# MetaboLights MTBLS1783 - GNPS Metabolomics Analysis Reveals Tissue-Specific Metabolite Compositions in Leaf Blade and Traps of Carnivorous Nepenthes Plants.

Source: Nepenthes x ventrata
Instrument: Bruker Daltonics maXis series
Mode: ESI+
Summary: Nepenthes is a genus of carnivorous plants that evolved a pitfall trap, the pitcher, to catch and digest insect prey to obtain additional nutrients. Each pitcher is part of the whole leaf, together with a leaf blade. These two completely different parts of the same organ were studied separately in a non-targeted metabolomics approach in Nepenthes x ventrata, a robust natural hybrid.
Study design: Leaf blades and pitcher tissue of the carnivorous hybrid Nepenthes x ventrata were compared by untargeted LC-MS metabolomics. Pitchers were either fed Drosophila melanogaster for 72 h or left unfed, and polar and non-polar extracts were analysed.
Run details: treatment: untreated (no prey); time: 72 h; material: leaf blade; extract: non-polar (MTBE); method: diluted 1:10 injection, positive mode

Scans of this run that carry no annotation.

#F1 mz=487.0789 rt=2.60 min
<pre>
58.036|9.60
145.101|6.05
169.070|6.47
178.021|7.51
287.144|8.56
309.038|15.66
325.033|6.89
339.047|7.93
485.077|10.23
487.085|100.00
</pre>

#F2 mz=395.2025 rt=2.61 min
<pre>
85.028|10.46
97.065|6.56
207.092|6.20
221.118|5.32
223.096|3.55
243.065|7.27
293.163|5.85
341.171|5.50
395.202|100.00
</pre>

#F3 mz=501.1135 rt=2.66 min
<pre>
59.063|7.74
124.048|3.41
174.100|7.28
185.043|4.95
223.073|5.88
285.081|4.18
325.030|9.13
326.031|5.11
339.046|5.42
361.095|6.66
373.972|4.80
374.977|3.41
391.980|4.49
422.118|5.26
427.985|4.33
494.915|6.19
499.106|9.13
501.114|100.00
</pre>

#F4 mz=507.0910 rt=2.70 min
<pre>
59.062|11.87
107.012|7.99
121.028|11.62
133.100|12.59
135.045|9.92
137.023|6.05
151.041|15.73
163.041|28.08
165.017|8.96
177.054|100.00
177.111|9.92
189.054|5.57
205.048|9.92
253.077|8.72
257.045|6.54
260.032|8.23
266.968|15.01
285.037|5.33
303.049|85.25
304.050|8.96
305.047|6.54
343.098|9.20
449.166|10.41
505.168|6.05
507.097|51.81
</pre>

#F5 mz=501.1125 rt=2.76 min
<pre>
86.095|3.99
136.090|9.25
147.039|5.44
170.918|5.99
195.062|7.62
212.977|6.53
279.077|4.54
307.824|5.26
325.038|9.80
357.976|4.17
499.099|33.20
501.119|100.00
</pre>

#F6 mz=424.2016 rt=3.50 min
<pre>
140.078|15.18
215.039|20.08
217.034|11.61
237.074|12.94
322.252|17.85
349.146|9.82
353.933|16.51
365.160|14.28
389.055|11.16
416.734|11.61
424.202|100.00
</pre>

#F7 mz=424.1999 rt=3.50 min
<pre>
90.977|37.66
115.074|21.91
133.085|25.34
142.077|26.01
151.094|29.45
236.962|24.64
278.897|24.64
309.158|25.34
321.021|30.13
355.157|18.48
379.865|15.75
380.082|26.01
407.079|15.06
424.197|100.00
</pre>

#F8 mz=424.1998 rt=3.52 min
<pre>
85.065|21.28
97.064|16.33
101.060|18.31
129.072|14.36
151.036|18.31
178.213|10.89
223.038|18.31
305.079|13.36
323.084|13.86
336.060|11.38
389.065|13.86
407.066|10.89
407.340|37.13
424.200|100.00
</pre>

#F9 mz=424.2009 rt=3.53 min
<pre>
90.977|42.10
91.065|30.92
101.040|20.39
152.044|30.27
239.156|30.27
267.064|17.76
380.858|16.44
424.206|100.00
</pre>

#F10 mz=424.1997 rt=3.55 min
<pre>
79.055|10.07
198.880|8.99
220.933|17.27
239.085|16.91
259.894|8.27
365.065|14.03
389.066|11.15
405.982|11.51
424.201|100.00
</pre>

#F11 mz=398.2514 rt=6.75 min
<pre>
57.070|15.43
86.095|9.84
88.073|11.70
149.059|54.79
171.138|100.00
230.857|9.31
265.105|13.29
271.912|5.32
323.261|11.17
382.287|7.18
</pre>

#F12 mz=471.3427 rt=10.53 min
<pre>
59.060|8.06
134.091|12.42
142.971|10.02
200.952|13.29
209.117|6.76
214.967|8.06
276.939|5.01
286.879|8.72
300.917|5.45
389.338|6.54
401.264|5.23
403.132|9.15
471.345|100.00
</pre>

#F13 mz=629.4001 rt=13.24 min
<pre>
84.082|11.30
143.070|3.77
163.109|5.48
173.018|7.19
216.100|4.79
228.191|10.61
255.057|8.05
283.166|4.45
457.204|3.42
492.894|3.59
528.223|5.31
567.486|3.42
578.885|3.42
629.405|100.00
</pre>

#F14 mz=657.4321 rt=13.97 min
<pre>
45.033|10.18
83.048|10.18
107.071|15.16
172.977|6.56
177.090|7.46
179.105|9.73
223.129|8.37
310.910|6.79
337.924|9.50
338.860|8.60
361.244|10.18
370.925|7.24
373.225|5.88
437.126|10.41
451.234|4.98
464.900|5.65
614.535|4.98
642.401|6.56
657.432|100.00
</pre>

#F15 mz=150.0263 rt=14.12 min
<pre>
45.035|4.48
51.023|4.48
51.041|3.61
53.001|3.85
65.039|95.68
66.042|6.91
74.973|4.40
75.023|3.61
93.033|14.76
93.050|4.32
94.039|3.85
111.045|12.09
121.030|100.00
121.077|3.06
122.034|9.65
122.043|11.31
122.141|2.04
133.066|2.98
150.026|15.39
</pre>

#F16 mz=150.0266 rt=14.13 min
<pre>
45.033|3.90
50.985|4.26
53.001|3.34
65.039|69.48
67.018|3.55
74.015|3.12
75.021|3.76
80.040|3.90
93.033|37.89
105.034|2.91
106.969|2.27
107.086|2.91
109.102|4.12
121.037|100.00
121.074|3.27
122.040|8.30
124.083|3.05
150.027|8.51
</pre>

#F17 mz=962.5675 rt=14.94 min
<pre>
91.038|39.73
107.955|31.32
195.175|48.16
216.923|36.12
255.101|37.34
329.241|33.73
418.827|37.34
474.893|44.55
584.164|46.98
598.490|39.73
629.443|33.73
651.378|34.92
681.350|65.02
683.375|100.00
700.358|37.34
799.537|33.73
800.206|33.73
809.005|27.71
828.660|30.12
905.994|34.92
959.571|27.71
960.382|28.90
</pre>

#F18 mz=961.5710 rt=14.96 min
<pre>
307.188|65.70
365.097|71.44
397.226|68.59
418.251|57.15
433.163|65.70
642.901|85.70
683.354|77.18
717.294|65.70
755.469|100.00
867.314|77.18
882.844|68.59
959.566|74.30
959.606|71.44
</pre>

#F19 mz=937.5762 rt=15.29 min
<pre>
314.273|5.58
347.106|7.03
497.308|3.78
575.502|6.49
592.511|7.03
659.368|9.19
659.413|6.85
660.147|6.49
660.369|6.12
661.511|4.68
681.334|13.70
681.375|4.14
682.363|7.39
909.311|7.57
937.590|100.00
</pre>

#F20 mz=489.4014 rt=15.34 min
<pre>
59.062|100.00
83.088|9.94
86.994|5.48
87.120|4.26
105.070|9.33
109.099|8.32
165.057|5.68
175.147|7.30
177.093|12.57
291.174|8.11
453.225|8.11
473.260|7.51
</pre>

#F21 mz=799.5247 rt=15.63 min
<pre>
57.032|10.73
59.061|14.53
109.099|15.57
137.138|12.11
145.048|17.99
173.130|10.38
203.050|19.03
207.173|6.92
226.070|10.73
243.084|10.73
259.072|10.38
261.214|9.35
262.127|11.42
335.266|21.46
362.655|8.99
405.161|7.61
421.765|11.42
459.853|11.77
482.322|8.99
497.301|11.07
500.342|9.35
516.958|8.65
519.291|80.98
520.297|49.49
521.309|100.00
522.309|16.61
523.310|14.53
524.312|10.03
600.823|10.73
743.768|9.35
753.781|11.77
797.519|24.22
</pre>

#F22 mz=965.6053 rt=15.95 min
<pre>
59.059|11.26
226.951|7.21
227.957|9.01
681.349|19.82
685.300|4.73
687.399|11.94
688.378|5.18
805.564|6.98
965.616|100.00
</pre>

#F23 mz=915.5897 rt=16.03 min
<pre>
90.977|32.50
173.128|30.00
227.128|24.16
300.037|16.66
314.284|28.32
316.282|34.15
367.145|25.00
368.962|17.50
455.230|25.84
519.296|23.33
659.366|100.00
660.366|40.82
661.370|22.49
753.545|20.83
784.828|27.49
884.485|21.67
</pre>

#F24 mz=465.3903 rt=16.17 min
<pre>
59.061|10.58
71.085|5.29
121.101|5.44
127.111|6.53
131.064|8.40
133.085|6.53
149.021|5.29
151.150|3.58
156.072|5.76
245.186|4.82
248.887|8.09
262.954|6.53
270.240|5.13
343.016|8.55
447.219|5.44
465.392|100.00
</pre>

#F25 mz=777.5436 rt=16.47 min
<pre>
91.040|7.28
109.108|9.96
120.002|7.86
145.051|6.32
146.984|4.60
161.096|5.17
174.199|9.20
240.969|5.75
241.967|10.35
244.106|7.66
302.930|9.58
356.924|4.79
379.284|4.21
422.076|6.90
484.827|6.90
496.861|6.90
497.309|20.12
521.313|17.24
522.307|7.66
523.311|5.75
532.317|7.28
572.081|3.83
596.464|4.79
597.481|8.04
597.710|8.43
640.840|4.79
775.384|6.32
775.549|3.83
777.553|100.00
</pre>

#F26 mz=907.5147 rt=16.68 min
<pre>
59.060|7.34
86.102|7.53
97.100|7.15
107.968|8.81
312.985|8.99
420.883|4.59
439.141|4.22
495.158|4.40
501.211|8.44
512.211|7.34
513.184|4.22
527.174|13.02
541.220|10.27
542.243|6.60
543.195|4.59
551.191|4.95
569.205|100.00
570.209|40.36
571.207|17.61
572.219|4.95
573.215|6.97
597.197|18.35
598.205|16.88
600.202|8.26
601.533|4.40
603.234|5.87
628.211|15.05
629.225|58.89
630.226|25.15
630.268|5.14
631.213|4.77
632.242|6.24
703.033|5.51
703.944|5.32
799.461|4.40
826.484|6.60
</pre>

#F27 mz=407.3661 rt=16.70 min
<pre>
45.033|12.46
70.058|16.89
77.040|13.85
81.070|11.36
85.029|13.02
93.072|32.42
95.087|22.72
105.072|19.67
107.085|31.03
119.087|31.30
121.100|35.45
121.121|13.02
125.099|14.95
132.096|14.95
133.102|12.74
135.117|28.54
137.135|11.63
138.139|13.02
149.023|14.95
161.131|21.33
163.146|12.46
165.165|14.12
177.167|27.71
178.168|15.52
189.168|14.69
203.179|13.02
205.192|15.52
211.094|11.63
217.195|14.69
229.196|13.02
255.219|13.29
257.231|14.95
271.246|12.46
283.242|11.63
297.253|24.10
407.363|100.00
</pre>

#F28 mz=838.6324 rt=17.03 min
<pre>
75.068|3.42
90.977|5.49
172.983|6.10
216.921|3.54
226.950|4.15
254.987|3.17
283.323|4.03
406.208|3.78
419.208|2.69
426.861|2.93
430.910|4.15
442.864|2.56
468.980|2.93
473.259|4.88
478.001|3.30
503.024|2.81
507.140|2.44
521.395|4.52
543.830|3.05
564.937|2.81
597.486|5.37
660.243|3.42
724.870|3.78
838.640|100.00
</pre>

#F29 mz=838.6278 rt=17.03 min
<pre>
87.047|3.06
226.958|5.66
354.061|4.89
450.881|4.89
517.449|5.35
616.234|5.20
739.103|4.13
748.096|3.67
819.207|3.67
838.634|100.00
</pre>

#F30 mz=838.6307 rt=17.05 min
<pre>
80.947|6.52
90.976|12.21
120.966|8.42
224.966|7.58
226.948|7.58
231.097|11.16
277.106|6.32
353.194|5.90
359.195|6.32
368.261|6.32
501.323|8.42
568.781|8.63
629.217|5.90
638.896|10.11
662.328|5.90
704.822|6.11
754.707|5.26
793.898|4.63
826.481|5.26
835.876|4.42
838.640|100.00
</pre>
